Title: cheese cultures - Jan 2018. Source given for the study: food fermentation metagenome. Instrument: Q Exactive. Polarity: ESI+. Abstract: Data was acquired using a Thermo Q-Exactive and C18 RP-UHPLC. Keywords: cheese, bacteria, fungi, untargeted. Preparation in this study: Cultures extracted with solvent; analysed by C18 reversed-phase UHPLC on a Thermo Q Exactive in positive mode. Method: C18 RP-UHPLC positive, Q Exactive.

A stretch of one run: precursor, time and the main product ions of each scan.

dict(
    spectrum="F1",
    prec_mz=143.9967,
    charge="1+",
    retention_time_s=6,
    mz_array=[84.9597,122.0191,79.0180,120.0235,88.0231,102.9702,97.0076,120.9807,121.9660,70.0128,56.9652],
    intensity_array=[100,63,39,32,23,19,10,7,5,5,5]
)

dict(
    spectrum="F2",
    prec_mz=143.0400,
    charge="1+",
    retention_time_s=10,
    mz_array=[84.9597,120.0235,79.0180,102.9702,97.0075,88.0231,120.9807,102.0129,72.9374,113.9636,78.9971,56.9652,90.9478],
    intensity_array=[100,98,20,19,18,13,8,7,5,4,4,3,3]
)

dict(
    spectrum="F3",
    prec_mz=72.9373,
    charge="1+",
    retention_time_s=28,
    mz_array=[55.0547,72.9373,57.0577,56.0580,56.0500,55.9348,53.0390],
    intensity_array=[100,33,27,7,4,4,4]
)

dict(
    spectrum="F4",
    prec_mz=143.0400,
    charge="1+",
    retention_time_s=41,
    mz_array=[120.0235,84.9597,97.0075,79.0180,102.9701,88.0231,102.0129,120.9806,78.9970,72.9372,113.9635,70.0128],
    intensity_array=[100,87,19,18,17,11,8,5,5,4,4,3]
)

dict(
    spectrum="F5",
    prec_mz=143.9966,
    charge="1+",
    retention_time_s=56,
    mz_array=[84.9597,122.0191,120.0235,102.9701,97.0075,79.0180,120.9807,88.0231,121.9660,102.0130],
    intensity_array=[100,65,35,21,11,10,8,6,5,3]
)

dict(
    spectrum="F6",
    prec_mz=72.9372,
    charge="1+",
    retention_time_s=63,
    mz_array=[72.9373,55.0547,57.0577,55.9348,56.0580],
    intensity_array=[100,73,18,12,4]
)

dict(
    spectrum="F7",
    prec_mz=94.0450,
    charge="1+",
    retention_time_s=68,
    mz_array=[71.0293,80.0346,72.0280],
    intensity_array=[100,15,6]
)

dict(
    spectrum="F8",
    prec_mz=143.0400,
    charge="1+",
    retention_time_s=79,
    mz_array=[84.9597,120.0234,102.9701,97.0075,79.0179,88.0230,102.0129,120.9807,72.9373,78.9972,113.9637,143.0395],
    intensity_array=[100,98,20,17,16,9,7,7,5,4,4,3]
)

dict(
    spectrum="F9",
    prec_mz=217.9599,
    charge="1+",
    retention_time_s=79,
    mz_array=[194.9431,176.9715,217.9593,146.9612],
    intensity_array=[100,21,13,6]
)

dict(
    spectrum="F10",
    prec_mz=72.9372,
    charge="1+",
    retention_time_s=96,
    mz_array=[72.9373,55.0547,57.0577,55.9348,56.0580],
    intensity_array=[100,97,21,15,5]
)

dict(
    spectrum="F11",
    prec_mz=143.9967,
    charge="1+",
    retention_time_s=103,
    mz_array=[84.9597,122.0191,120.0234,102.9701,79.0179,97.0075,88.0230,120.9806,121.9659,56.9651,102.0129],
    intensity_array=[100,73,38,20,13,12,8,8,6,3,3]
)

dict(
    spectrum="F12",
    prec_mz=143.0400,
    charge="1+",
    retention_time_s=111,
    mz_array=[84.9597,120.0235,79.0180,88.0231,102.9701,97.0075,70.0128,120.9806,102.0128,72.9373,56.9652,113.9634,78.9971],
    intensity_array=[100,98,49,28,20,17,8,8,7,6,5,5,4]
)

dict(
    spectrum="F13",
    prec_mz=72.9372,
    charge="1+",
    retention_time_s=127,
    mz_array=[72.9373,55.0546,57.0577,55.9348,56.0579,53.0390],
    intensity_array=[100,95,21,13,6,4]
)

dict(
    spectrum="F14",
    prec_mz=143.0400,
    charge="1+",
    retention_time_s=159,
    mz_array=[84.9597,120.0235,79.0180,88.0231,102.9701,97.0075,120.9807,102.0129,70.0128,56.9652,72.9373,113.9636,78.9971,143.0394],
    intensity_array=[100,89,50,30,20,17,7,7,6,6,5,5,4,3]
)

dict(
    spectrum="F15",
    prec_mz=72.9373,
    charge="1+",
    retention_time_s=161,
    mz_array=[55.0547,72.9373,57.0577,55.9348,56.0580,61.0107,62.9900],
    intensity_array=[100,94,25,15,5,5,5]
)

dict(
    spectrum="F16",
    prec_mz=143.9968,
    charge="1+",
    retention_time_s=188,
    mz_array=[84.9597,122.0191,120.0235,102.9701,97.0075,121.9661,79.0180,120.9807,88.0230,78.9970,102.0130],
    intensity_array=[100,93,45,19,14,9,8,7,5,3,3]
)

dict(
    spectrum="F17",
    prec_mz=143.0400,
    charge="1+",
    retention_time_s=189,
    mz_array=[120.0235,84.9597,79.0180,97.0075,102.9701,88.0231,102.0129,120.9807,78.9972,70.0127,143.0396,56.9652,72.9373],
    intensity_array=[100,85,24,19,16,13,8,6,4,4,3,3,3]
)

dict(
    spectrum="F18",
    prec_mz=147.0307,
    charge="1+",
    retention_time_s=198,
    mz_array=[124.0147,123.9642,97.0076,128.9507,122.0191,120.0234,130.0081,88.9526,88.9685,64.9276,123.0225,55.9348,130.0285,142.0255,105.9541,78.9971,70.9581,147.0311],
    intensity_array=[100,72,59,46,24,23,17,17,14,12,12,11,11,10,10,8,4,3]
)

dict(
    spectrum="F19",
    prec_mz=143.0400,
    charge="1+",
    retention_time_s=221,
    mz_array=[120.0235,79.0180,84.9597,88.0231,97.0075,70.0128,102.9701,102.0129,56.9652,120.9806,78.9972,143.0394,60.9580],
    intensity_array=[100,83,68,46,21,14,14,7,7,5,4,4,4]
)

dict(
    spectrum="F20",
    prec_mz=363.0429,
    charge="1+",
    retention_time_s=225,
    mz_array=[353.0588,363.0433,335.0478,208.0390,323.0543,226.0494,180.0452,354.0613,102.1019,180.0632,208.8306],
    intensity_array=[100,49,37,36,16,14,8,7,3,3,3]
)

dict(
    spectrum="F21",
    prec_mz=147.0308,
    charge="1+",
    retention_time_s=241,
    mz_array=[124.0148,123.9642,97.0076,122.0192,128.9505,88.9523,120.0237,123.0227,142.0257,64.9276,130.0079,147.0307,64.9551,78.9971],
    intensity_array=[100,52,23,19,14,12,11,11,11,10,9,8,6,3]
)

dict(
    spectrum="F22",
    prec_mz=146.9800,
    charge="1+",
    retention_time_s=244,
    mz_array=[124.0148,123.9642,122.0190,97.0075,123.0228,128.9504,64.9275,142.0256,88.9526,64.9551,105.9540,130.0078,146.9805,120.0234],
    intensity_array=[100,64,31,22,18,12,11,11,9,7,7,6,6,4]
)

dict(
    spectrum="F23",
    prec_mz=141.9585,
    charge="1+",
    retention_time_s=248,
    mz_array=[79.0180,88.0231,120.0235,70.0128,97.0075,56.9652,113.9635,72.9373,118.9679,100.0242,102.0129,60.9580],
    intensity_array=[100,55,54,19,10,9,7,6,6,5,4,4]
)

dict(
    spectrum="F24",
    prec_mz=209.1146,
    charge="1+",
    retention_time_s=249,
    mz_array=[84.9597,209.1146,143.9967,102.9701,125.9862,145.0002,85.9631,120.9807,186.9652,86.9555],
    intensity_array=[100,42,27,16,13,8,7,6,4,4]
)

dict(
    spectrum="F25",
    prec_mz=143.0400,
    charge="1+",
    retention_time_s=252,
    mz_array=[79.0180,88.0231,120.0235,84.9597,70.0128,97.0075,56.9652,102.9701,102.0129],
    intensity_array=[100,49,46,28,17,9,7,6,4]
)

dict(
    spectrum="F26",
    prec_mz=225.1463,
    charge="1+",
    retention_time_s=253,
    mz_array=[162.0073,84.9596,225.1461,143.9968,160.9868,101.9498,137.9708,119.9603,161.9696,201.9736,156.9760,180.0182,160.9737,111.0571,202.2379,136.0825,59.0250],
    intensity_array=[100,63,55,35,28,27,12,11,8,7,7,6,5,5,5,5,4]
)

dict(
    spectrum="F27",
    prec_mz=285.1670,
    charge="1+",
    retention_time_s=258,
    mz_array=[285.1659,248.2229,220.9058,72.9375],
    intensity_array=[100,2,2,2]
)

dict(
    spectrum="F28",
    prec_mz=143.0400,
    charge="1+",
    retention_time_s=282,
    mz_array=[79.0180,88.0231,120.0234,84.9597,70.0128,56.9652,97.0075,60.9580,102.9701],
    intensity_array=[100,48,40,19,18,9,8,4,4]
)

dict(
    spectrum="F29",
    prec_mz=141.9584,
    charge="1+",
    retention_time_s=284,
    mz_array=[79.0180,88.0231,120.0235,70.0128,56.9652,97.0076,60.9580,118.9676],
    intensity_array=[100,57,32,16,9,6,4,4]
)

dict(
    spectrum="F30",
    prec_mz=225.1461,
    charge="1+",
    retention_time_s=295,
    mz_array=[225.1458,162.0073,84.9597,101.9499,160.9868,143.9965,137.9711,119.9603,178.9977,102.9702,178.9550,185.0231,180.0178],
    intensity_array=[100,74,67,43,39,39,19,18,10,6,6,5,5]
)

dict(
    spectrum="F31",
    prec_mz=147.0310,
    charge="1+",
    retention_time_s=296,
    mz_array=[124.0148,123.9642,122.0191,97.0075,123.0225,142.0253,64.9276,105.9535,147.0306,64.9550,128.9503],
    intensity_array=[100,70,23,14,13,13,10,8,7,7,6]
)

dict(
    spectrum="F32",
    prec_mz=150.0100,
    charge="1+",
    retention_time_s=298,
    mz_array=[128.0191,122.0194,100.0242,105.0032,99.0031,82.0137,109.0761,110.0841,146.0302,118.0350,132.0038,95.0304,86.9927,68.9825,110.0084,116.1363,77.0014],
    intensity_array=[100,55,44,23,22,17,17,17,16,9,9,8,6,6,5,4,4]
)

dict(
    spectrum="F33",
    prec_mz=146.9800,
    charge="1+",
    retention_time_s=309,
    mz_array=[124.0147,123.9642,122.0191,64.9275,123.0228,97.0073,142.0249,64.9550,146.9801,105.9537,83.0128,102.9893],
    intensity_array=[100,83,27,17,13,11,10,9,8,7,5,3]
)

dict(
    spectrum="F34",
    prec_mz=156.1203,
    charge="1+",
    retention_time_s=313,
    mz_array=[105.0729,115.9640,56.9652,133.1041,133.9745,74.9377,97.9912,77.0418,93.0366,72.9373,128.0888,113.9635,116.0016,87.0624,74.0966,114.9660,92.9480,121.0679],
    intensity_array=[100,42,25,25,13,13,8,8,7,7,7,6,6,5,5,4,4,4]
)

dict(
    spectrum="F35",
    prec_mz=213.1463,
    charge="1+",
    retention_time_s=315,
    mz_array=[213.1456,149.9404,84.9597,88.0757,141.0003,158.0271,143.9966,88.9525,131.9298,172.9553,102.9704,91.9123,125.9859,84.1045],
    intensity_array=[100,35,29,21,18,12,6,5,4,4,4,3,3,2]
)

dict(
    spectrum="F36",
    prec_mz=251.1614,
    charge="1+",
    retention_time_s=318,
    mz_array=[251.1607,80.9479,83.9168],
    intensity_array=[100,11,6]
)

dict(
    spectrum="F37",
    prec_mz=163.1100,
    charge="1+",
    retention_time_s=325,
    mz_array=[100.0242,118.0348,140.0296,163.1116,139.9819,82.0138,123.0400,116.9656,105.0332,140.9723,123.0800,145.0644,80.9451,121.0648,135.1170,141.0509],
    intensity_array=[100,36,28,28,20,16,11,6,6,5,5,4,4,4,3,3]
)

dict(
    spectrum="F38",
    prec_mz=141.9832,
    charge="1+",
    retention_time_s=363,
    mz_array=[79.0179,88.0231,70.0128,56.9652,118.9673,120.0235],
    intensity_array=[100,48,19,9,7,7]
)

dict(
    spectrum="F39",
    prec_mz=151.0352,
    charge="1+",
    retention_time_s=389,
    mz_array=[111.9682,88.0042,71.9521,89.0019,70.9580,70.9420,129.9788,97.0095,112.9665,71.9405,98.0071,111.9841,111.0200,115.9639,88.9523,88.9683,100.0142,112.0176],
    intensity_array=[100,84,69,56,56,54,49,46,34,33,32,27,25,23,21,20,18,16]
)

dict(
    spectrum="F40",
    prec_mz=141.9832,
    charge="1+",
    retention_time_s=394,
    mz_array=[79.0180,88.0231,70.0128,56.9652,118.9672],
    intensity_array=[100,46,22,9,7]
)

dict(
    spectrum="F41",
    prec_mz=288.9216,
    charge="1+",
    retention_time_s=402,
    mz_array=[90.9766,220.9342,242.9067,84.9596,237.9070,224.8974,88.0760,126.8507,119.0106],
    intensity_array=[100,29,16,7,6,4,4,3,3]
)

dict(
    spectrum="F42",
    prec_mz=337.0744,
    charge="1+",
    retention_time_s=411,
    mz_array=[337.0728,232.9282,250.9373,80.9478,299.0593,214.9166,204.9316,273.8518,246.7574,127.0602,188.8677,224.7422,213.0912],
    intensity_array=[100,23,13,3,3,3,2,2,2,2,2,2,2]
)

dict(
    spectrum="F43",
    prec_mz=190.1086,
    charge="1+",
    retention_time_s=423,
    mz_array=[190.1122,149.0235,149.0822,148.9770,148.0868,166.9871,173.0821,172.0866,149.0712,105.9630,167.9767,166.9430,163.0863,150.0662,149.1073,150.1022,108.0555,162.1021],
    intensity_array=[100,83,64,54,47,44,21,19,17,16,16,16,13,13,13,13,12,12]
)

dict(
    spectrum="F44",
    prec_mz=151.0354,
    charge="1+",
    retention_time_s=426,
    mz_array=[88.0042,89.0019,71.9520,97.0094,111.9683,98.0072,70.9581,111.0201,112.0179,70.9420,112.9665,115.9640,100.0141,71.9404,111.9843,129.9789,101.0113,133.9745],
    intensity_array=[100,76,58,58,55,45,40,40,35,32,28,27,26,23,22,21,19,16]
)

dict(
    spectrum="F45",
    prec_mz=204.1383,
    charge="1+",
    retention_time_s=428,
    mz_array=[204.1382,113.9636,131.9741,154.9902,72.9373,189.1146,163.0977,121.9567,187.0981],
    intensity_array=[100,41,19,7,4,2,2,2,2]
)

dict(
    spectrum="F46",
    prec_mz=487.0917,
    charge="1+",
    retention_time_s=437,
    mz_array=[487.0937,419.1773,90.9766,227.7477,285.9932,173.1842,121.1067,56.0083],
    intensity_array=[100,11,11,7,6,6,6,5]
)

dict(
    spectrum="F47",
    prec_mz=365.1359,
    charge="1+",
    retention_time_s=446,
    mz_array=[365.1354,323.1823,224.9395,206.9289,324.1876,211.0570,111.9492,352.3106,109.1002],
    intensity_array=[100,23,14,12,5,3,3,3,2]
)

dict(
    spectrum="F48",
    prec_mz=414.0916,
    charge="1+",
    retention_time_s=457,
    mz_array=[414.0917,80.9479,113.8390,105.0626,214.0410,156.0280,53.9087,61.0260,62.0086],
    intensity_array=[100,21,12,11,9,9,9,8,8]
)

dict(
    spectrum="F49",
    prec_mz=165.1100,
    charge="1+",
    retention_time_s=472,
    mz_array=[142.9668,124.0868,165.1133,148.0867,83.0604,125.0822,107.0603,83.9298,100.0243,115.9642,125.0710,102.0220,59.0608,101.0251,149.0708,123.0915],
    intensity_array=[100,54,30,25,20,14,13,7,6,6,5,5,5,4,4,3]
)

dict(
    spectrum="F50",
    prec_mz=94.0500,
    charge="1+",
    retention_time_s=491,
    mz_array=[71.0293,54.0343,80.0345,53.9979,72.0281],
    intensity_array=[100,24,23,21,7]
)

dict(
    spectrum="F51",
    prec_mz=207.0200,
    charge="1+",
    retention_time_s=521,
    mz_array=[115.9639,133.9744,184.0012,156.9905,165.9907,84.9597,116.9724],
    intensity_array=[100,34,12,10,8,4,4]
)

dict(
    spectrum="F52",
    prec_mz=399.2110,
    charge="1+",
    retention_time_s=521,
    mz_array=[399.2109,117.9594,115.9640,57.0703,156.1382,135.9700,335.8210,133.9746,184.0729,199.0729,353.8337,334.8230,373.0269,112.9611,329.8212,140.0128,100.0756,139.8649],
    intensity_array=[100,49,40,40,14,13,12,5,4,4,4,4,3,3,3,3,3,2]
)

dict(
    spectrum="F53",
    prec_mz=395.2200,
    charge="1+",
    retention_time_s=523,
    mz_array=[331.1773,174.9897,189.0056,349.1876,173.0103,115.9639,313.1667,177.0053,354.1946,158.9950,116.9717,187.0267,157.0156,145.0157,209.0834,185.0109,331.8321,203.0202],
    intensity_array=[100,81,77,67,51,37,37,37,32,29,27,24,23,22,22,14,12,12]
)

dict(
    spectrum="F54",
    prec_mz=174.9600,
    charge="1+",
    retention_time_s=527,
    mz_array=[151.9406,133.9301,134.0711,158.0711,92.9040,132.0808,148.0868,130.0322,169.9512,88.0217,174.9567,116.9718,133.0760,118.0650,159.1040,107.0603,118.9670,157.0756],
    intensity_array=[100,41,26,25,23,22,18,17,16,15,14,10,10,5,4,4,4,3]
)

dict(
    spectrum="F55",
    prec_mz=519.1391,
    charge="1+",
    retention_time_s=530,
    mz_array=[299.0609,167.0553,91.0572,149.0444,344.9759,300.0627,73.0470,283.0297,281.0510,239.0943,359.0277,415.0373,225.0433,223.0648],
    intensity_array=[100,49,40,24,15,15,12,12,12,8,8,8,4,3]
)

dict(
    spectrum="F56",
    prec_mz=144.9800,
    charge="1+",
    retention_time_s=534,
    mz_array=[121.9660,62.9294,103.9554,144.9820,120.9648],
    intensity_array=[100,18,12,11,4]
)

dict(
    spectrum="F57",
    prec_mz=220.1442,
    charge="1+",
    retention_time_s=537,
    mz_array=[156.9693,155.9332,137.9228,138.9588,220.1444,178.9490,179.9854,113.9637,173.9436,155.9745,178.0968,174.9799,90.9476,178.1335,131.9741,177.1135,72.9371,161.0823],
    intensity_array=[100,73,39,32,22,17,14,14,13,9,6,6,5,5,4,3,3,3]
)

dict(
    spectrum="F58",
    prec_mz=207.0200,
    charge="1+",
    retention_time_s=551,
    mz_array=[115.9640,133.9745,184.0014,156.9906,165.9909,116.9725],
    intensity_array=[100,34,13,11,8,4]
)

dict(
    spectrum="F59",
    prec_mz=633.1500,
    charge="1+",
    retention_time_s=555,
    mz_array=[633.1498,91.0574,357.0672,359.0667,93.0542,225.0615,358.0703,73.0470,287.0082,223.0636,224.0645,227.0403,301.0576,303.0577,285.0079,375.0930,361.0261,226.0625],
    intensity_array=[100,48,27,20,19,17,15,15,15,11,7,6,5,5,5,5,4,4]
)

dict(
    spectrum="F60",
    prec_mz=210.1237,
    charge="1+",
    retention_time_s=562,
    mz_array=[119.9570,117.9595,137.9675,118.9597,128.9505,146.9611,135.9700,136.9707,170.0968,187.9944,186.9990,160.9836,151.0866,210.1266,168.9886,150.1026,169.9822],
    intensity_array=[100,52,41,38,33,27,17,15,15,13,10,9,7,6,4,4,3]
)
